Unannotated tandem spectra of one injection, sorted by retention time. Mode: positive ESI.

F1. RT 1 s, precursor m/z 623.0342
Peak: 289.945 / 0.04, Peak: 331.953 / 0.08, Peak: 393.970 / 0.13
Peak: 413.978 / 0.10, Peak: 415.972 / 0.10, Peak: 455.990 / 0.17
Peak: 457.988 / 0.05, Peak: 475.996 / 0.11, Peak: 477.991 / 0.30
Peak: 540.007 / 0.76, Peak: 541.007 / 0.10, Peak: 558.017 / 0.20
Peak: 623.033 / 1.00

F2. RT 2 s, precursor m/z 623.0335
Peak: 289.944 / 0.04, Peak: 331.954 / 0.06, Peak: 351.962 / 0.05
Peak: 393.974 / 0.13, Peak: 413.981 / 0.09, Peak: 415.972 / 0.12
Peak: 455.989 / 0.14, Peak: 457.986 / 0.05, Peak: 475.994 / 0.13
Peak: 477.989 / 0.29, Peak: 478.990 / 0.04, Peak: 540.006 / 0.73
Peak: 541.006 / 0.09, Peak: 558.018 / 0.30, Peak: 623.032 / 1.00

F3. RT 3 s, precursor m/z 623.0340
Peak: 125.991 / 0.05, Peak: 289.945 / 0.04, Peak: 331.956 / 0.11
Peak: 351.959 / 0.06, Peak: 353.958 / 0.04, Peak: 393.971 / 0.19
Peak: 413.976 / 0.12, Peak: 415.973 / 0.14, Peak: 455.987 / 0.15
Peak: 457.984 / 0.05, Peak: 475.994 / 0.18, Peak: 477.989 / 0.35
Peak: 478.990 / 0.05, Peak: 540.007 / 0.89, Peak: 541.005 / 0.08
Peak: 558.017 / 0.28, Peak: 602.020 / 0.04, Peak: 623.032 / 1.00

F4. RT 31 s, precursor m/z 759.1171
Peak: 121.065 / 0.39, Peak: 122.069 / 0.03, Peak: 138.092 / 0.19
Peak: 622.028 / 1.00, Peak: 623.032 / 0.14, Peak: 624.037 / 0.03

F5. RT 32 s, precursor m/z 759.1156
Peak: 121.065 / 0.32, Peak: 122.068 / 0.03, Peak: 138.092 / 0.19
Peak: 622.029 / 1.00, Peak: 623.031 / 0.14, Peak: 624.036 / 0.02

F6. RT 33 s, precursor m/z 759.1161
Peak: 121.065 / 0.38, Peak: 122.069 / 0.03, Peak: 138.091 / 0.21
Peak: 139.094 / 0.03, Peak: 622.029 / 1.00, Peak: 623.031 / 0.14
Peak: 624.033 / 0.03

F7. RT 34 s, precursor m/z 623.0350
Peak: 331.957 / 0.07, Peak: 351.964 / 0.06, Peak: 393.971 / 0.15
Peak: 413.976 / 0.11, Peak: 415.973 / 0.09, Peak: 455.986 / 0.15
Peak: 457.983 / 0.05, Peak: 475.995 / 0.18, Peak: 477.988 / 0.34
Peak: 478.988 / 0.05, Peak: 540.005 / 0.85, Peak: 541.007 / 0.10
Peak: 558.015 / 0.25, Peak: 623.031 / 1.00

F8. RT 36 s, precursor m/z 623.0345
Peak: 125.992 / 0.04, Peak: 289.943 / 0.04, Peak: 331.953 / 0.07
Peak: 351.963 / 0.06, Peak: 393.970 / 0.15, Peak: 413.977 / 0.08
Peak: 415.972 / 0.07, Peak: 455.987 / 0.12, Peak: 457.983 / 0.06
Peak: 475.992 / 0.17, Peak: 477.989 / 0.31, Peak: 478.986 / 0.04
Peak: 540.007 / 0.80, Peak: 541.007 / 0.09, Peak: 558.016 / 0.32
Peak: 623.032 / 1.00

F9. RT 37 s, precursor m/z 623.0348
Peak: 289.942 / 0.05, Peak: 331.954 / 0.08, Peak: 351.960 / 0.06
Peak: 353.958 / 0.04, Peak: 393.971 / 0.16, Peak: 413.976 / 0.09
Peak: 415.974 / 0.11, Peak: 455.988 / 0.19, Peak: 457.986 / 0.07
Peak: 475.994 / 0.15, Peak: 477.990 / 0.34, Peak: 540.006 / 0.90
Peak: 541.008 / 0.12, Peak: 558.017 / 0.26, Peak: 623.033 / 1.00

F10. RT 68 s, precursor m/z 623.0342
Peak: 269.937 / 0.04, Peak: 331.954 / 0.09, Peak: 351.961 / 0.04
Peak: 353.956 / 0.05, Peak: 393.971 / 0.12, Peak: 413.978 / 0.11
Peak: 415.973 / 0.08, Peak: 455.988 / 0.14, Peak: 457.989 / 0.04
Peak: 475.995 / 0.17, Peak: 477.989 / 0.30, Peak: 478.986 / 0.06
Peak: 540.006 / 0.88, Peak: 541.010 / 0.11, Peak: 558.018 / 0.26
Peak: 623.032 / 1.00

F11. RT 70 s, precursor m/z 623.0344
Peak: 289.941 / 0.05, Peak: 329.958 / 0.04, Peak: 331.954 / 0.09
Peak: 351.961 / 0.07, Peak: 393.972 / 0.16, Peak: 413.977 / 0.10
Peak: 415.976 / 0.12, Peak: 455.989 / 0.16, Peak: 457.981 / 0.05
Peak: 475.995 / 0.14, Peak: 477.991 / 0.37, Peak: 478.985 / 0.05
Peak: 540.006 / 0.84, Peak: 541.008 / 0.13, Peak: 558.018 / 0.29
Peak: 559.020 / 0.04, Peak: 623.031 / 1.00

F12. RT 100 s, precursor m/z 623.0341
Peak: 274.934 / 0.05, Peak: 287.945 / 0.05, Peak: 290.927 / 0.04
Peak: 291.940 / 0.05, Peak: 331.957 / 0.05, Peak: 351.960 / 0.06
Peak: 393.973 / 0.13, Peak: 413.976 / 0.11, Peak: 415.974 / 0.10
Peak: 455.988 / 0.14, Peak: 457.985 / 0.05, Peak: 475.994 / 0.17
Peak: 477.989 / 0.34, Peak: 540.006 / 0.99, Peak: 541.007 / 0.11
Peak: 558.018 / 0.35, Peak: 559.020 / 0.04, Peak: 623.031 / 1.00

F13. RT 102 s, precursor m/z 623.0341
Peak: 331.955 / 0.08, Peak: 333.951 / 0.05, Peak: 351.961 / 0.05
Peak: 393.970 / 0.13, Peak: 413.977 / 0.09, Peak: 415.970 / 0.12
Peak: 455.985 / 0.11, Peak: 457.983 / 0.05, Peak: 475.995 / 0.17
Peak: 477.988 / 0.31, Peak: 540.007 / 0.87, Peak: 541.012 / 0.11
Peak: 558.016 / 0.22, Peak: 623.031 / 1.00

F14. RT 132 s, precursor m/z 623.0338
Peak: 125.992 / 0.05, Peak: 289.944 / 0.08, Peak: 329.959 / 0.05
Peak: 331.955 / 0.11, Peak: 333.948 / 0.04, Peak: 351.961 / 0.08
Peak: 393.972 / 0.15, Peak: 395.968 / 0.04, Peak: 413.978 / 0.15
Peak: 415.974 / 0.15, Peak: 455.986 / 0.18, Peak: 457.979 / 0.06
Peak: 475.996 / 0.24, Peak: 477.988 / 0.43, Peak: 540.007 / 1.00
Peak: 541.008 / 0.09, Peak: 558.017 / 0.34, Peak: 623.033 / 0.94

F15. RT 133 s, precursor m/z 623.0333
Peak: 289.947 / 0.04, Peak: 331.955 / 0.07, Peak: 351.960 / 0.07
Peak: 353.961 / 0.03, Peak: 393.972 / 0.14, Peak: 413.978 / 0.11
Peak: 415.972 / 0.10, Peak: 455.985 / 0.11, Peak: 457.980 / 0.04
Peak: 475.992 / 0.19, Peak: 477.989 / 0.32, Peak: 540.007 / 0.80
Peak: 541.010 / 0.10, Peak: 558.015 / 0.26, Peak: 559.022 / 0.04
Peak: 623.032 / 1.00

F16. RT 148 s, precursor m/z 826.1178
Peak: 146.060 / 0.04, Peak: 188.071 / 0.43, Peak: 189.072 / 0.04
Peak: 205.098 / 0.24, Peak: 206.101 / 0.04, Peak: 622.028 / 1.00
Peak: 623.028 / 0.13, Peak: 624.029 / 0.03

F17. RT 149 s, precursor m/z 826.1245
Peak: 146.060 / 0.04, Peak: 159.091 / 0.03, Peak: 188.072 / 0.22
Peak: 189.072 / 0.04, Peak: 205.098 / 0.28, Peak: 206.098 / 0.03
Peak: 622.028 / 1.00, Peak: 623.031 / 0.16, Peak: 624.035 / 0.04

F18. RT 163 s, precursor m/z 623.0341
Peak: 289.943 / 0.06, Peak: 291.941 / 0.06, Peak: 331.955 / 0.09
Peak: 351.958 / 0.07, Peak: 393.972 / 0.16, Peak: 413.979 / 0.14
Peak: 415.972 / 0.11, Peak: 455.987 / 0.14, Peak: 457.987 / 0.06
Peak: 475.993 / 0.17, Peak: 477.991 / 0.30, Peak: 478.988 / 0.05
Peak: 540.006 / 0.99, Peak: 541.006 / 0.08, Peak: 558.018 / 0.33
Peak: 623.033 / 1.00

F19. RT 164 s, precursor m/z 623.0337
Peak: 125.993 / 0.04, Peak: 269.938 / 0.04, Peak: 331.956 / 0.10
Peak: 351.966 / 0.05, Peak: 393.971 / 0.19, Peak: 413.978 / 0.11
Peak: 415.975 / 0.13, Peak: 455.987 / 0.18, Peak: 457.985 / 0.05
Peak: 475.997 / 0.21, Peak: 477.989 / 0.41, Peak: 478.989 / 0.05
Peak: 540.006 / 0.93, Peak: 541.013 / 0.10, Peak: 558.016 / 0.28
Peak: 559.020 / 0.04, Peak: 623.032 / 1.00

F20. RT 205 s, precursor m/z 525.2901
Peak: 86.097 / 0.04, Peak: 136.073 / 0.03, Peak: 185.062 / 0.03
Peak: 284.172 / 0.03, Peak: 360.107 / 0.03, Peak: 525.289 / 1.00

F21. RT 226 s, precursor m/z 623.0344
Peak: 289.945 / 0.05, Peak: 331.955 / 0.04, Peak: 351.962 / 0.04
Peak: 373.966 / 0.06, Peak: 393.973 / 0.12, Peak: 411.982 / 0.04
Peak: 413.977 / 0.08, Peak: 415.973 / 0.11, Peak: 455.988 / 0.13
Peak: 457.988 / 0.05, Peak: 475.993 / 0.11, Peak: 476.997 / 0.03
Peak: 477.990 / 0.28, Peak: 478.981 / 0.03, Peak: 540.007 / 0.70
Peak: 541.009 / 0.09, Peak: 558.015 / 0.25, Peak: 623.032 / 1.00

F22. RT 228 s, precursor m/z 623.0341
Peak: 125.990 / 0.04, Peak: 269.936 / 0.05, Peak: 289.945 / 0.05
Peak: 331.956 / 0.05, Peak: 351.958 / 0.06, Peak: 353.958 / 0.04
Peak: 393.968 / 0.16, Peak: 413.976 / 0.10, Peak: 415.974 / 0.12
Peak: 455.989 / 0.10, Peak: 457.984 / 0.07, Peak: 475.995 / 0.12
Peak: 477.989 / 0.33, Peak: 540.006 / 0.92, Peak: 541.010 / 0.10
Peak: 558.017 / 0.31, Peak: 559.024 / 0.06, Peak: 623.033 / 1.00

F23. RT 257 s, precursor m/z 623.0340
Peak: 289.942 / 0.08, Peak: 291.940 / 0.04, Peak: 331.957 / 0.08
Peak: 333.954 / 0.04, Peak: 351.960 / 0.06, Peak: 393.969 / 0.17
Peak: 395.966 / 0.04, Peak: 413.976 / 0.08, Peak: 415.973 / 0.13
Peak: 455.988 / 0.12, Peak: 475.994 / 0.21, Peak: 477.989 / 0.36
Peak: 478.988 / 0.04, Peak: 496.002 / 0.04, Peak: 540.006 / 0.95
Peak: 541.013 / 0.09, Peak: 558.015 / 0.26, Peak: 623.031 / 1.00

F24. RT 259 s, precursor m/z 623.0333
Peak: 289.943 / 0.05, Peak: 291.940 / 0.05, Peak: 331.956 / 0.09
Peak: 351.961 / 0.06, Peak: 373.965 / 0.05, Peak: 393.971 / 0.20
Peak: 395.969 / 0.05, Peak: 413.977 / 0.14, Peak: 415.973 / 0.11
Peak: 455.986 / 0.16, Peak: 475.993 / 0.14, Peak: 477.989 / 0.37
Peak: 540.007 / 0.89, Peak: 541.011 / 0.13, Peak: 558.018 / 0.27
Peak: 623.031 / 1.00

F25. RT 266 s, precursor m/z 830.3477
Peak: 180.104 / 0.49, Peak: 181.106 / 0.06, Peak: 209.079 / 0.04
Peak: 303.172 / 1.00, Peak: 304.173 / 0.14, Peak: 403.093 / 0.05
Peak: 468.133 / 0.04, Peak: 528.183 / 0.24, Peak: 529.184 / 0.12
Peak: 540.037 / 0.04, Peak: 562.102 / 0.04

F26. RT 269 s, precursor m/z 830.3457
Peak: 180.102 / 0.36, Peak: 181.108 / 0.13, Peak: 303.171 / 1.00
Peak: 304.175 / 0.12, Peak: 343.162 / 0.06, Peak: 391.095 / 0.06
Peak: 403.096 / 0.12, Peak: 404.105 / 0.05, Peak: 528.180 / 0.17
Peak: 529.189 / 0.04, Peak: 643.999 / 0.06, Peak: 645.010 / 0.04

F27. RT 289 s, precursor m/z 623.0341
Peak: 125.992 / 0.05, Peak: 331.957 / 0.05, Peak: 351.960 / 0.05
Peak: 353.954 / 0.04, Peak: 393.970 / 0.15, Peak: 413.975 / 0.08
Peak: 415.972 / 0.14, Peak: 455.988 / 0.16, Peak: 457.982 / 0.04
Peak: 475.996 / 0.17, Peak: 477.989 / 0.28, Peak: 540.007 / 0.90
Peak: 541.008 / 0.08, Peak: 558.018 / 0.26, Peak: 623.033 / 1.00

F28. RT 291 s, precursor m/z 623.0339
Peak: 331.953 / 0.08, Peak: 351.960 / 0.06, Peak: 353.958 / 0.04
Peak: 393.971 / 0.17, Peak: 413.976 / 0.10, Peak: 415.973 / 0.12
Peak: 455.986 / 0.10, Peak: 457.979 / 0.04, Peak: 475.994 / 0.19
Peak: 477.989 / 0.36, Peak: 478.989 / 0.04, Peak: 540.007 / 0.74
Peak: 541.010 / 0.11, Peak: 558.016 / 0.30, Peak: 623.031 / 1.00

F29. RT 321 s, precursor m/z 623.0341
Peak: 125.991 / 0.05, Peak: 289.943 / 0.07, Peak: 331.954 / 0.07
Peak: 351.960 / 0.06, Peak: 393.973 / 0.15, Peak: 413.976 / 0.10
Peak: 415.975 / 0.09, Peak: 416.962 / 0.04, Peak: 455.985 / 0.17
Peak: 475.993 / 0.21, Peak: 477.989 / 0.38, Peak: 540.006 / 0.83
Peak: 541.011 / 0.14, Peak: 558.018 / 0.27, Peak: 559.023 / 0.04
Peak: 623.031 / 1.00

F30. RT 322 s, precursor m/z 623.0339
Peak: 289.943 / 0.07, Peak: 331.956 / 0.08, Peak: 351.959 / 0.05
Peak: 393.974 / 0.17, Peak: 413.979 / 0.11, Peak: 415.973 / 0.10
Peak: 455.989 / 0.13, Peak: 457.988 / 0.05, Peak: 475.993 / 0.18
Peak: 477.991 / 0.32, Peak: 540.006 / 0.93, Peak: 541.004 / 0.09
Peak: 558.018 / 0.32, Peak: 623.032 / 1.00

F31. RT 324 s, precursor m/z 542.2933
Peak: 103.041 / 0.06, Peak: 116.016 / 0.05, Peak: 162.113 / 1.00
Peak: 163.115 / 0.11, Peak: 202.946 / 0.05, Peak: 251.088 / 0.06
Peak: 253.105 / 0.05, Peak: 278.152 / 0.05, Peak: 307.092 / 0.05
Peak: 329.136 / 0.06, Peak: 339.177 / 0.09, Peak: 381.179 / 0.06
Peak: 483.215 / 0.22, Peak: 484.220 / 0.07

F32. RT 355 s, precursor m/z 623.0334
Peak: 291.939 / 0.04, Peak: 331.954 / 0.06, Peak: 353.956 / 0.05
Peak: 393.971 / 0.13, Peak: 413.978 / 0.13, Peak: 415.970 / 0.10
Peak: 455.986 / 0.11, Peak: 457.984 / 0.04, Peak: 475.994 / 0.13
Peak: 477.990 / 0.30, Peak: 478.997 / 0.04, Peak: 540.005 / 0.73
Peak: 541.007 / 0.08, Peak: 558.015 / 0.23, Peak: 623.032 / 1.00

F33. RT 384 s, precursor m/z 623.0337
Peak: 125.992 / 0.04, Peak: 289.945 / 0.04, Peak: 331.952 / 0.06
Peak: 351.959 / 0.05, Peak: 353.956 / 0.04, Peak: 393.972 / 0.14
Peak: 395.964 / 0.04, Peak: 411.987 / 0.04, Peak: 413.981 / 0.07
Peak: 415.971 / 0.12, Peak: 455.987 / 0.13, Peak: 475.995 / 0.18
Peak: 477.989 / 0.33, Peak: 478.989 / 0.04, Peak: 540.005 / 0.81
Peak: 541.008 / 0.07, Peak: 558.019 / 0.25, Peak: 623.032 / 1.00

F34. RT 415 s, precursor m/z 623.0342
Peak: 125.990 / 0.04, Peak: 289.943 / 0.05, Peak: 331.956 / 0.10
Peak: 333.953 / 0.04, Peak: 351.962 / 0.06, Peak: 373.965 / 0.04
Peak: 393.973 / 0.18, Peak: 413.977 / 0.11, Peak: 415.973 / 0.13
Peak: 455.986 / 0.11, Peak: 457.986 / 0.04, Peak: 475.996 / 0.15
Peak: 477.990 / 0.31, Peak: 478.992 / 0.05, Peak: 540.008 / 0.94
Peak: 541.007 / 0.10, Peak: 558.016 / 0.29, Peak: 623.032 / 1.00

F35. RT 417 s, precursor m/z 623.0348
Peak: 125.992 / 0.04, Peak: 269.934 / 0.04, Peak: 331.952 / 0.06
Peak: 351.960 / 0.04, Peak: 353.955 / 0.06, Peak: 373.969 / 0.04
Peak: 393.971 / 0.19, Peak: 413.979 / 0.10, Peak: 415.976 / 0.07
Peak: 455.991 / 0.13, Peak: 457.983 / 0.06, Peak: 475.992 / 0.15
Peak: 477.990 / 0.29, Peak: 540.005 / 0.84, Peak: 541.009 / 0.14
Peak: 558.019 / 0.27, Peak: 623.032 / 1.00

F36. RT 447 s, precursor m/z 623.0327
Peak: 331.951 / 0.07, Peak: 351.959 / 0.07, Peak: 393.972 / 0.18
Peak: 395.966 / 0.04, Peak: 413.978 / 0.05, Peak: 415.974 / 0.13
Peak: 455.989 / 0.16, Peak: 457.981 / 0.06, Peak: 475.990 / 0.12
Peak: 477.989 / 0.40, Peak: 540.007 / 0.87, Peak: 541.012 / 0.09
Peak: 558.018 / 0.29, Peak: 623.030 / 1.00

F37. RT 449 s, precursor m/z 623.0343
Peak: 269.937 / 0.04, Peak: 331.954 / 0.08, Peak: 351.957 / 0.04
Peak: 353.955 / 0.04, Peak: 393.970 / 0.12, Peak: 413.978 / 0.08
Peak: 415.974 / 0.08, Peak: 455.990 / 0.15, Peak: 457.983 / 0.04
Peak: 475.990 / 0.17, Peak: 477.991 / 0.30, Peak: 478.979 / 0.04
Peak: 540.005 / 0.83, Peak: 541.008 / 0.07, Peak: 558.019 / 0.27
Peak: 623.032 / 1.00

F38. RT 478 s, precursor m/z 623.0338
Peak: 125.992 / 0.05, Peak: 287.950 / 0.05, Peak: 289.944 / 0.07
Peak: 331.957 / 0.06, Peak: 351.957 / 0.05, Peak: 353.956 / 0.05
Peak: 393.970 / 0.16, Peak: 413.978 / 0.11, Peak: 415.974 / 0.09
Peak: 455.985 / 0.17, Peak: 457.986 / 0.08, Peak: 475.995 / 0.20
Peak: 477.989 / 0.36, Peak: 478.990 / 0.06, Peak: 540.005 / 0.93
Peak: 541.004 / 0.14, Peak: 558.018 / 0.32, Peak: 623.031 / 1.00

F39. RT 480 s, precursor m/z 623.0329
Peak: 125.991 / 0.03, Peak: 289.945 / 0.04, Peak: 331.957 / 0.07
Peak: 351.965 / 0.05, Peak: 353.959 / 0.03, Peak: 393.971 / 0.12
Peak: 413.975 / 0.11, Peak: 415.973 / 0.13, Peak: 455.989 / 0.11
Peak: 457.982 / 0.06, Peak: 475.995 / 0.10, Peak: 477.990 / 0.29
Peak: 540.007 / 0.83, Peak: 541.005 / 0.05, Peak: 558.018 / 0.29
Peak: 623.030 / 1.00

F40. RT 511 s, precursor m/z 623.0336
Peak: 248.984 / 0.05, Peak: 331.957 / 0.09, Peak: 333.950 / 0.04
Peak: 352.940 / 0.04, Peak: 393.965 / 0.10, Peak: 395.967 / 0.07
Peak: 413.979 / 0.16, Peak: 415.972 / 0.14, Peak: 455.987 / 0.15
Peak: 457.988 / 0.06, Peak: 475.994 / 0.16, Peak: 477.989 / 0.39
Peak: 478.981 / 0.07, Peak: 540.006 / 0.87, Peak: 541.015 / 0.05
Peak: 558.017 / 0.26, Peak: 559.015 / 0.06, Peak: 623.034 / 1.00

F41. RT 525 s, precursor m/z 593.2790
Peak: 124.088 / 0.06, Peak: 137.058 / 0.05, Peak: 147.004 / 0.05
Peak: 184.888 / 0.05, Peak: 197.079 / 0.05, Peak: 247.086 / 0.04
Peak: 295.152 / 0.06, Peak: 387.039 / 0.04, Peak: 533.259 / 0.23
Peak: 534.253 / 0.09, Peak: 593.278 / 1.00

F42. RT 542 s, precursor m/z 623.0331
Peak: 269.941 / 0.04, Peak: 289.942 / 0.07, Peak: 290.923 / 0.04
Peak: 291.934 / 0.05, Peak: 292.920 / 0.04, Peak: 331.957 / 0.08
Peak: 351.963 / 0.10, Peak: 393.974 / 0.17, Peak: 413.979 / 0.06
Peak: 415.977 / 0.13, Peak: 455.989 / 0.13, Peak: 457.976 / 0.05
Peak: 475.996 / 0.24, Peak: 477.989 / 0.31, Peak: 540.006 / 0.71
Peak: 541.009 / 0.12, Peak: 558.017 / 0.29, Peak: 623.031 / 1.00

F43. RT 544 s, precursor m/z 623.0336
Peak: 226.955 / 0.05, Peak: 290.934 / 0.04, Peak: 291.936 / 0.04
Peak: 329.958 / 0.07, Peak: 331.955 / 0.16, Peak: 393.969 / 0.18
Peak: 413.975 / 0.09, Peak: 415.971 / 0.08, Peak: 455.986 / 0.16
Peak: 457.980 / 0.04, Peak: 475.995 / 0.24, Peak: 477.986 / 0.32
Peak: 478.970 / 0.04, Peak: 540.006 / 0.86, Peak: 542.007 / 0.05
Peak: 558.016 / 0.23, Peak: 559.026 / 0.05, Peak: 623.030 / 1.00

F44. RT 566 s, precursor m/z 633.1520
Peak: 90.980 / 0.06, Peak: 137.057 / 0.06, Peak: 181.086 / 0.06
Peak: 184.891 / 0.06, Peak: 195.100 / 0.05, Peak: 226.951 / 0.14
Peak: 253.097 / 0.06, Peak: 293.138 / 0.05, Peak: 327.146 / 0.04
Peak: 362.928 / 0.04, Peak: 630.446 / 0.05, Peak: 631.427 / 0.08
Peak: 631.487 / 0.13, Peak: 633.150 / 1.00

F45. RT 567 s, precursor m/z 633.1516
Peak: 123.044 / 0.04, Peak: 137.057 / 0.02, Peak: 184.892 / 0.02
Peak: 209.082 / 0.05, Peak: 216.926 / 0.02, Peak: 223.096 / 0.02
Peak: 226.953 / 0.08, Peak: 251.128 / 0.02, Peak: 252.876 / 0.03
Peak: 294.865 / 0.04, Peak: 311.153 / 0.03, Peak: 345.255 / 0.02
Peak: 349.199 / 0.02, Peak: 357.076 / 0.02, Peak: 359.185 / 0.02
Peak: 407.234 / 0.02, Peak: 631.448 / 0.04, Peak: 633.152 / 1.00

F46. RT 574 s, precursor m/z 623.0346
Peak: 123.042 / 0.06, Peak: 216.922 / 0.05, Peak: 226.952 / 0.06
Peak: 251.126 / 0.05, Peak: 289.940 / 0.06, Peak: 290.928 / 0.05
Peak: 351.960 / 0.08, Peak: 393.972 / 0.10, Peak: 413.974 / 0.11
Peak: 415.975 / 0.10, Peak: 455.989 / 0.07, Peak: 475.997 / 0.08
Peak: 477.993 / 0.28, Peak: 478.990 / 0.05, Peak: 540.007 / 0.69
Peak: 541.015 / 0.08, Peak: 558.019 / 0.24, Peak: 623.032 / 1.00

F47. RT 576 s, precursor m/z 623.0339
Peak: 123.040 / 0.06, Peak: 226.952 / 0.09, Peak: 274.931 / 0.05
Peak: 331.954 / 0.06, Peak: 351.960 / 0.10, Peak: 393.971 / 0.14
Peak: 411.980 / 0.07, Peak: 413.980 / 0.09, Peak: 415.972 / 0.13
Peak: 455.990 / 0.18, Peak: 457.980 / 0.08, Peak: 475.989 / 0.11
Peak: 477.993 / 0.34, Peak: 540.008 / 0.91, Peak: 541.006 / 0.09
Peak: 558.015 / 0.29, Peak: 559.024 / 0.06, Peak: 623.030 / 1.00

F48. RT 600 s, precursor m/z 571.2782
Peak: 80.948 / 0.36, Peak: 90.977 / 0.70, Peak: 121.063 / 0.32
Peak: 123.042 / 1.00, Peak: 137.058 / 0.30, Peak: 158.964 / 0.27
Peak: 181.083 / 0.26, Peak: 184.891 / 0.71, Peak: 195.100 / 0.30
Peak: 197.080 / 0.25, Peak: 200.952 / 0.59, Peak: 209.077 / 0.24
Peak: 226.953 / 0.31, Peak: 237.110 / 0.54, Peak: 252.876 / 0.41
Peak: 253.104 / 0.25, Peak: 309.132 / 0.25, Peak: 569.314 / 0.44

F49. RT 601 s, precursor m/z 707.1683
Peak: 80.947 / 0.03, Peak: 123.044 / 0.03, Peak: 137.055 / 0.03
Peak: 158.967 / 0.03, Peak: 179.072 / 0.04, Peak: 209.079 / 0.03
Peak: 216.920 / 0.03, Peak: 226.951 / 0.06, Peak: 279.160 / 0.04
Peak: 310.847 / 0.05, Peak: 323.147 / 0.04, Peak: 339.674 / 0.03
Peak: 369.185 / 0.03, Peak: 389.264 / 0.03, Peak: 443.056 / 0.03
Peak: 459.328 / 0.03, Peak: 483.229 / 0.03, Peak: 707.169 / 1.00

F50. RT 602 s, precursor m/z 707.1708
Peak: 90.980 / 0.02, Peak: 123.044 / 0.05, Peak: 137.056 / 0.03
Peak: 181.084 / 0.03, Peak: 200.955 / 0.05, Peak: 226.949 / 0.10
Peak: 227.953 / 0.02, Peak: 237.110 / 0.03, Peak: 243.943 / 0.03
Peak: 251.126 / 0.03, Peak: 252.874 / 0.02, Peak: 293.129 / 0.03
Peak: 295.153 / 0.04, Peak: 311.143 / 0.02, Peak: 357.070 / 0.03
Peak: 367.165 / 0.03, Peak: 705.373 / 0.03, Peak: 707.167 / 1.00

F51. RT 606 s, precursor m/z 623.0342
Peak: 90.976 / 0.07, Peak: 123.043 / 0.16, Peak: 158.965 / 0.11
Peak: 200.955 / 0.07, Peak: 211.094 / 0.09, Peak: 216.925 / 0.08
Peak: 331.959 / 0.09, Peak: 393.973 / 0.11, Peak: 413.973 / 0.13
Peak: 415.968 / 0.16, Peak: 455.984 / 0.08, Peak: 457.985 / 0.10
Peak: 475.993 / 0.20, Peak: 477.991 / 0.29, Peak: 540.004 / 0.82
Peak: 558.023 / 0.19, Peak: 621.370 / 0.07, Peak: 623.035 / 1.00

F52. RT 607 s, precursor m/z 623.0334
Peak: 123.042 / 0.08, Peak: 158.965 / 0.09, Peak: 197.081 / 0.08
Peak: 216.924 / 0.10, Peak: 226.949 / 0.14, Peak: 331.952 / 0.11
Peak: 351.182 / 0.06, Peak: 393.969 / 0.16, Peak: 413.981 / 0.09
Peak: 415.972 / 0.12, Peak: 455.988 / 0.22, Peak: 457.980 / 0.06
Peak: 475.993 / 0.17, Peak: 477.988 / 0.34, Peak: 540.006 / 0.73
Peak: 541.005 / 0.06, Peak: 558.017 / 0.25, Peak: 623.032 / 1.00

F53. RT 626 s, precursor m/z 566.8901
Peak: 123.041 / 0.07, Peak: 137.056 / 0.09, Peak: 158.968 / 0.09
Peak: 203.027 / 0.07, Peak: 209.075 / 0.10, Peak: 216.922 / 0.11
Peak: 226.953 / 1.00, Peak: 231.061 / 0.06, Peak: 237.109 / 0.10
Peak: 251.128 / 0.16, Peak: 253.143 / 0.08, Peak: 289.106 / 0.07
Peak: 293.173 / 0.06, Peak: 297.127 / 0.05, Peak: 362.929 / 0.21
Peak: 564.609 / 0.06, Peak: 565.262 / 0.06, Peak: 565.329 / 0.08

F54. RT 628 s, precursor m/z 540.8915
Peak: 123.042 / 0.26, Peak: 181.084 / 0.15, Peak: 193.082 / 0.12
Peak: 200.953 / 1.00, Peak: 218.923 / 0.12, Peak: 226.954 / 0.08
Peak: 235.132 / 0.11, Peak: 237.112 / 0.14, Peak: 253.103 / 0.12
Peak: 267.122 / 0.10, Peak: 295.115 / 0.08, Peak: 295.150 / 0.09
Peak: 307.157 / 0.10, Peak: 336.930 / 0.16, Peak: 351.178 / 0.08
Peak: 409.211 / 0.10, Peak: 539.255 / 0.25, Peak: 539.284 / 0.33

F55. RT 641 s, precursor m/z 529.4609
Peak: 90.978 / 0.36, Peak: 121.065 / 0.07, Peak: 123.042 / 0.12
Peak: 158.965 / 0.24, Peak: 177.092 / 0.05, Peak: 181.082 / 0.08
Peak: 191.031 / 0.09, Peak: 200.956 / 0.24, Peak: 205.048 / 0.06
Peak: 209.078 / 0.07, Peak: 211.096 / 0.06, Peak: 216.922 / 0.09
Peak: 221.113 / 0.06, Peak: 226.955 / 0.10, Peak: 237.111 / 0.11
Peak: 526.282 / 0.06, Peak: 527.443 / 0.06, Peak: 529.459 / 1.00

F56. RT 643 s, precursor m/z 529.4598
Peak: 90.976 / 0.22, Peak: 123.041 / 0.12, Peak: 158.966 / 0.41
Peak: 163.073 / 0.06, Peak: 163.110 / 0.06, Peak: 164.078 / 0.06
Peak: 197.079 / 0.19, Peak: 200.956 / 0.22, Peak: 221.114 / 0.08
Peak: 226.953 / 0.22, Peak: 252.881 / 0.06, Peak: 281.046 / 0.06
Peak: 527.262 / 0.06, Peak: 527.438 / 0.15, Peak: 529.461 / 1.00

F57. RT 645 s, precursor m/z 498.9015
Peak: 90.977 / 0.15, Peak: 123.041 / 0.05, Peak: 137.059 / 0.05
Peak: 158.964 / 0.35, Peak: 181.086 / 0.08, Peak: 195.097 / 0.04
Peak: 197.079 / 0.04, Peak: 209.078 / 0.06, Peak: 216.921 / 0.04
Peak: 226.953 / 1.00, Peak: 227.957 / 0.04, Peak: 237.113 / 0.06
Peak: 253.106 / 0.05, Peak: 291.162 / 0.05, Peak: 309.166 / 0.09
Peak: 367.174 / 0.05, Peak: 369.186 / 0.06, Peak: 497.233 / 0.11

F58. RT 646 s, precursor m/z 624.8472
Peak: 158.963 / 0.02, Peak: 200.951 / 0.03, Peak: 216.923 / 0.04
Peak: 218.920 / 0.02, Peak: 226.953 / 0.04, Peak: 331.954 / 0.02
Peak: 393.973 / 0.04, Peak: 455.989 / 0.03, Peak: 477.991 / 0.03
Peak: 540.006 / 0.10, Peak: 558.015 / 0.03, Peak: 622.030 / 1.00
Peak: 623.029 / 0.15

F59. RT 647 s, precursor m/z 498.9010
Peak: 83.061 / 0.08, Peak: 90.977 / 0.19, Peak: 121.063 / 0.05
Peak: 123.042 / 0.07, Peak: 158.964 / 0.52, Peak: 164.083 / 0.05
Peak: 179.067 / 0.06, Peak: 181.087 / 0.12, Peak: 183.060 / 0.06
Peak: 195.098 / 0.11, Peak: 197.079 / 0.09, Peak: 226.952 / 1.00
Peak: 237.107 / 0.08, Peak: 253.108 / 0.07, Peak: 295.116 / 0.07
Peak: 295.149 / 0.06, Peak: 362.927 / 0.07, Peak: 497.251 / 0.07

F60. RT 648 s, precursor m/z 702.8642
Peak: 90.979 / 0.08, Peak: 103.014 / 0.07, Peak: 123.041 / 0.10
Peak: 124.045 / 0.08, Peak: 137.057 / 0.06, Peak: 158.964 / 0.15
Peak: 174.954 / 0.06, Peak: 200.952 / 0.08, Peak: 209.077 / 0.12
Peak: 211.093 / 0.08, Peak: 216.923 / 0.11, Peak: 226.951 / 1.00
Peak: 251.126 / 0.10, Peak: 281.171 / 0.06, Peak: 294.934 / 0.06
Peak: 362.934 / 0.19, Peak: 430.919 / 0.15, Peak: 641.536 / 0.09

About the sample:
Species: Homo sapiens
Mass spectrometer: maXis
Study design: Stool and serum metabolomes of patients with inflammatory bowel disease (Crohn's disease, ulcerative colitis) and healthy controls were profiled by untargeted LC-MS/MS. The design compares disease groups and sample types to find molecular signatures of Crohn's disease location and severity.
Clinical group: ulcerative colitis
Material: feces
Dataset: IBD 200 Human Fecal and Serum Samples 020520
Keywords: human, fecal, IBD
Accession: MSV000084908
